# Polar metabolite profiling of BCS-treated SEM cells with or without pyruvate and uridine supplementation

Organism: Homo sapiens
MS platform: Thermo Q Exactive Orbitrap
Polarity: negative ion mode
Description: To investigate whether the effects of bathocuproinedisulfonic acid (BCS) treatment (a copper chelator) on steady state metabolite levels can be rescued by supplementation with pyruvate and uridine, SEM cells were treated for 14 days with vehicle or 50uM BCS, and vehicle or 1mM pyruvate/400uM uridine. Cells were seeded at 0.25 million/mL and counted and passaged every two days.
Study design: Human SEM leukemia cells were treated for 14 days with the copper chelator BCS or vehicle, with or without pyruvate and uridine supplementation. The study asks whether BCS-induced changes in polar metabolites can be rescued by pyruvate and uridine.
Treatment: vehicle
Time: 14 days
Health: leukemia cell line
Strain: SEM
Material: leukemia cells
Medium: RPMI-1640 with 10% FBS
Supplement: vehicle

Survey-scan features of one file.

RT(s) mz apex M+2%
623 213.186 9.7e4 -
623 365.009 9.0e4 -
623 163.113 8.1e4 -
623 381.006 6.7e4 -
623 93.001 6.4e4 -
623 377.035 6.1e4 -
624 105.019 1.3e6 -
624 423.022 6.7e5 -
624 415.036 2.1e5 -
624 422.026 1.9e5 -
624 421.024 1.6e5 -
624 294.083 1.2e5 -
624 399.042 1.2e5 -
624 310.988 7.5e4 -
626 578.960 4.7e5 -
626 437.019 2.2e5 -
626 95.980 2.2e5 -
626 197.977 2.1e5 -
626 459.000 9.7e4 -
626 197.973 8.0e4 -
626 174.963 6.2e4 -
627 257.981 6.0e5 -
627 146.046 5.9e5 -
627 375.037 5.5e5 -
627 364.991 5.4e5 5
627 351.057 5.3e5 -
627 359.043 3.4e5 -
627 503.054 2.9e5 -
627 373.039 1.8e5 -
627 374.041 1.7e5 -
627 332.062 1.4e5 -
627 320.062 1.4e5 -
627 276.072 1.2e5 -
627 347.041 8.1e4 -
627 231.027 7.8e4 -
627 379.965 7.8e4 -
627 302.052 7.3e4 -
627 389.034 7.0e4 -
627 358.046 6.9e4 -
627 259.984 6.8e4 -
627 307.988 6.5e4 -
627 205.035 6.0e4 -
629 127.004 6.4e5 -
629 201.004 3.5e5 -
629 579.963 1.2e5 -
629 335.975 7.7e4 -
630 366.068 1.2e5 -
630 197.913 1.0e5 -
630 177.092 7.9e4 -
630 100.040 6.4e4 -
630 90.971 6.3e4 -
631 390.981 6.6e4 -
632 125.002 7.3e4 -
632 166.040 6.4e4 -
633 103.004 2.6e5 -
633 140.012 6.5e4 -
635 115.076 6.8e5 -
635 187.061 7.0e4 -
636 381.981 6.7e5 9
636 323.062 1.6e5 -
636 170.009 9.1e4 -
636 229.012 6.6e4 -
638 182.009 4.0e5 -
638 172.025 1.8e5 -
638 198.061 1.1e5 -
638 86.025 1.0e5 -
638 337.041 1.0e5 -
638 183.103 8.4e4 -
639 391.032 1.2e6 -
639 364.991 9.8e5 -
639 152.989 8.9e5 -
639 257.981 8.3e5 -
639 375.037 7.8e5 -
639 306.985 7.3e5 -
639 351.057 6.6e5 -
639 359.042 6.3e5 -
639 146.046 5.3e5 -
639 333.059 4.5e5 -
639 361.022 4.2e5 -
639 393.048 3.7e5 -
639 248.973 3.6e5 -
639 309.046 3.5e5 -
639 390.036 3.4e5 -
639 88.988 3.2e5 -
639 349.041 3.0e5 -
639 197.977 2.7e5 -
639 503.054 2.6e5 -
639 427.054 2.6e5 -
639 122.991 2.3e5 -
639 108.004 2.1e5 -
639 138.986 1.9e5 -
639 172.958 1.9e5 -
639 166.054 1.9e5 -
639 374.041 1.8e5 -
639 229.976 1.7e5 -
639 177.004 1.7e5 -
639 302.051 1.5e5 -
639 460.900 1.5e5 -
639 365.053 1.5e5 -
639 357.027 1.4e5 -
639 360.026 1.3e5 -
639 390.049 1.2e5 -
639 377.017 1.2e5 -
639 265.020 1.2e5 -
639 284.041 1.1e5 -
639 259.984 1.0e5 -
639 363.074 1.0e5 -
639 347.043 1.0e5 -
639 381.048 1.0e5 -
639 426.936 9.8e4 -
639 408.059 9.7e4 -
639 189.004 9.4e4 -
639 179.047 9.3e4 -
639 278.998 9.2e4 -
639 276.072 9.1e4 -
639 261.109 8.9e4 -
639 118.998 8.3e4 -
639 331.071 7.6e4 -
639 393.013 7.4e4 -
639 218.030 7.2e4 -
639 349.058 7.1e4 -
639 235.046 6.5e4 -
639 192.963 6.5e4 -
639 263.039 6.1e4 -
639 568.982 5.9e4 -
640 317.032 1.1e6 -
640 316.036 2.7e5 -
640 347.025 9.2e4 -
640 373.022 8.7e4 -
641 333.027 4.9e5 -
641 351.038 3.5e5 -
641 379.068 2.5e5 -
641 359.120 2.3e5 -
641 259.022 2.2e5 -
641 395.064 1.9e5 -
641 239.077 1.8e5 -
641 397.080 1.5e5 -
641 332.030 1.4e5 -
641 170.993 1.3e5 -
641 283.030 1.3e5 -
641 319.011 1.2e5 -
641 141.019 1.0e5 -
641 367.104 9.4e4 -
641 305.032 7.0e4 -
641 100.986 6.8e4 -
641 154.996 6.1e4 -
641 135.986 6.1e4 -
641 188.020 6.1e4 -
642 321.063 7.7e5 -
642 320.067 1.9e5 -
642 161.045 9.3e5 -
642 275.021 4.8e5 -
642 201.038 2.8e5 -
642 315.016 2.1e5 -
642 133.009 1.8e5 -
642 221.060 1.3e5 -
642 215.033 1.1e5 -
642 125.024 1.1e5 -
642 179.048 1.1e5 -
642 177.040 9.8e4 -
642 219.036 9.3e4 -
642 229.035 8.6e4 -
642 277.033 8.1e4 -
642 159.030 7.7e4 -
642 213.149 6.3e4 -
644 299.015 1.5e5 -
644 236.988 2.0e5 -
644 273.072 1.4e5 -
644 216.928 7.7e4 -
644 200.174 6.9e4 -
644 235.991 6.5e4 -
645 314.020 6.1e4 -
645 314.965 6.1e4 -
645 307.031 4.5e5 -
645 112.988 4.2e5 -
645 274.025 1.2e5 -
645 133.054 8.1e4 -
645 174.947 7.7e4 -
645 294.983 7.2e4 -
647 78.959 1.5e5 -
647 303.035 1.2e5 -
647 143.035 8.3e4 -
647 502.950 5.9e4 -
648 123.999 8.4e5 -
648 345.058 7.7e4 -
648 153.990 6.4e4 -
650 380.064 8.0e5 -
650 168.991 3.3e5 -
650 246.023 6.9e4 -
652 349.022 3.6e5 -
652 389.017 2.0e5 -
652 445.053 1.6e5 -
652 408.030 9.8e4 -
652 348.026 9.7e4 -
652 149.009 7.7e4 -
652 404.028 7.4e4 -
652 155.108 6.5e4 -
653 425.038 5.1e5 -
653 127.004 6.5e5 -
653 393.012 1.4e5 -
653 377.013 1.3e5 -
653 326.974 1.1e5 -
653 388.965 5.9e4 -
654 228.996 4.5e5 -
654 249.061 6.4e4 -
654 556.978 6.1e4 -
655 152.989 5.9e5 -
655 112.988 3.5e5 -
655 135.023 2.5e5 -
655 134.986 1.3e5 -
655 480.981 1.2e5 -
656 423.000 3.5e5 -
656 310.988 1.5e5 -
656 261.948 9.2e5 -
656 123.999 8.2e5 -
656 459.000 3.8e5 -
656 437.005 1.2e5 -
656 197.999 9.2e4 -
656 445.004 8.7e4 -
656 328.937 7.4e4 -
657 452.991 1.7e5 -
657 426.029 1.5e5 -
657 667.022 6.3e4 -
658 129.019 1.4e6 -
658 75.009 1.2e6 -
658 143.108 9.3e5 -
658 135.034 4.6e5 -
658 332.062 2.5e5 -
658 197.977 2.3e5 -
658 149.045 9.3e4 -
658 474.973 8.4e4 -
658 245.039 6.1e4 -
659 497.054 6.6e4 -
659 152.989 6.3e5 -
659 88.988 3.8e5 -
659 351.038 3.0e5 -
659 157.012 2.4e5 -
659 279.051 2.1e5 -
659 457.995 1.7e5 -
659 534.968 1.5e5 23
659 217.035 1.4e5 -
659 72.993 1.2e5 -
659 350.041 9.8e4 -
659 177.092 9.6e4 -
659 263.944 9.4e4 -
659 423.254 9.3e4 -
659 105.757 8.9e4 -
659 136.994 7.7e4 -
659 145.123 6.3e4 -
660 415.037 4.5e5 -
660 307.047 1.4e5 -
661 99.009 5.7e5 -
661 365.084 3.2e5 -
661 289.033 1.6e5 -
661 182.997 1.6e5 -
661 357.970 1.3e5 -
661 135.039 8.3e4 -
661 228.984 7.7e4 -
661 126.019 6.5e4 -
661 135.017 6.4e4 -
662 456.992 8.1e5 -
662 117.019 7.9e5 -
662 438.981 1.2e5 -
662 197.972 6.1e4 -
664 135.025 4.6e5 -
664 87.045 3.3e5 -
664 264.474 2.5e5 -
665 427.025 9.7e4 -
665 115.076 6.9e5 -
665 735.982 6.7e5 20
665 378.036 2.2e5 -
665 587.979 1.9e5 -
665 392.903 1.6e5 -
665 134.987 1.6e5 -
665 516.972 1.6e5 -
665 367.486 1.1e5 -
665 751.964 1.0e5 -
665 90.971 1.0e5 -
665 744.086 9.5e4 -
665 135.045 9.4e4 -
665 153.092 8.7e4 -
665 193.008 6.0e4 -
667 426.021 8.3e5 -
667 545.968 2.8e5 -
667 282.020 2.1e5 -
667 198.060 1.1e5 -
667 424.054 1.1e5 -
667 141.092 8.7e4 -
667 281.464 8.5e4 -
667 158.925 8.3e4 -
667 563.936 7.5e4 50
667 163.061 6.8e4 -
667 189.052 6.5e4 -
667 346.056 6.0e4 -
668 546.502 6.2e4 -
668 379.033 9.6e5 -
668 368.008 4.3e5 -
668 134.047 2.7e5 -
668 197.978 2.4e5 -
668 249.149 1.2e5 -
668 363.068 6.3e4 -
668 543.936 5.9e4 -
669 362.041 4.1e5 -
670 402.995 4.6e5 -
670 88.988 3.1e5 -
670 175.035 2.1e5 -
670 289.115 1.3e5 -
670 261.966 1.2e5 -
670 294.179 9.3e4 -
670 625.939 7.0e4 -
670 549.937 6.8e4 -
670 373.006 6.5e4 -
671 757.968 9.7e4 -
671 166.015 8.9e4 -
671 308.978 6.1e4 -
671 254.990 6.0e4 -
673 425.037 5.4e5 -
673 372.003 4.2e5 -
673 112.988 3.4e5 -
673 108.004 2.3e5 -
673 198.986 2.2e5 -
673 213.007 1.9e5 -
673 580.026 1.4e5 -
673 424.041 1.2e5 -
673 588.012 6.8e4 -
674 241.012 2.5e5 -
674 319.044 8.0e4 -
674 155.071 7.4e4 -
674 154.003 7.2e4 -
674 173.118 6.6e4 -
676 129.019 1.4e6 -
676 132.030 1.3e6 -
676 175.036 1.3e6 -
676 197.999 1.0e5 -
676 113.061 8.1e4 -
676 198.004 7.6e4 -
676 199.134 7.5e4 -
676 112.999 7.0e4 -
677 407.027 6.9e5 -
677 391.032 6.8e5 -
677 406.031 1.9e5 -
677 390.036 1.8e5 -
677 353.009 8.6e4 -
677 426.042 6.8e4 -
677 88.040 6.6e4 -
681 80.965 4.7e5 -
681 87.009 3.9e5 -
681 112.988 3.3e5 -
681 172.958 1.6e5 -
681 404.028 7.8e4 -
682 197.977 3.0e5 -
682 197.912 1.2e5 -
682 341.073 8.5e4 -
682 198.063 8.4e4 -
682 146.046 7.6e4 -
682 103.040 6.3e4 -
684 239.004 1.1e5 -
685 362.997 2.1e5 -
685 392.036 1.1e5 -
685 303.083 1.0e6 -
685 154.975 5.1e5 -
685 285.073 4.2e5 4
685 206.030 1.7e5 -
685 422.038 1.5e5 -
685 134.046 1.3e5 -
685 184.986 1.2e5 -
685 533.087 7.0e4 -
686 335.006 2.0e5 -
686 579.963 9.2e4 -
686 580.958 7.0e4 -
687 118.998 1.2e6 -
687 123.999 1.1e6 -
687 245.030 7.6e4 -
687 72.993 7.3e4 -
687 235.046 7.2e4 -
687 288.975 6.0e4 -
688 578.960 4.1e5 -
688 408.059 2.8e5 -
688 135.024 1.0e5 -
688 546.987 8.9e4 -
688 407.062 6.8e4 -
688 257.030 6.2e4 -
690 149.009 2.5e5 -
691 335.043 2.1e5 -
691 334.046 6.1e4 -
691 129.019 1.3e6 -
691 87.009 4.3e5 -
691 402.011 1.4e5 -
691 192.023 8.9e4 -
691 135.026 6.3e4 -
692 425.073 2.4e5 -
693 426.070 8.8e5 5
693 197.977 3.0e5 -
693 367.052 2.9e5 -
693 388.966 8.1e4 -
693 277.056 6.3e4 -
694 517.996 9.1e4 10
694 123.999 1.1e6 -
694 198.059 1.4e5 -
694 385.062 1.2e5 -
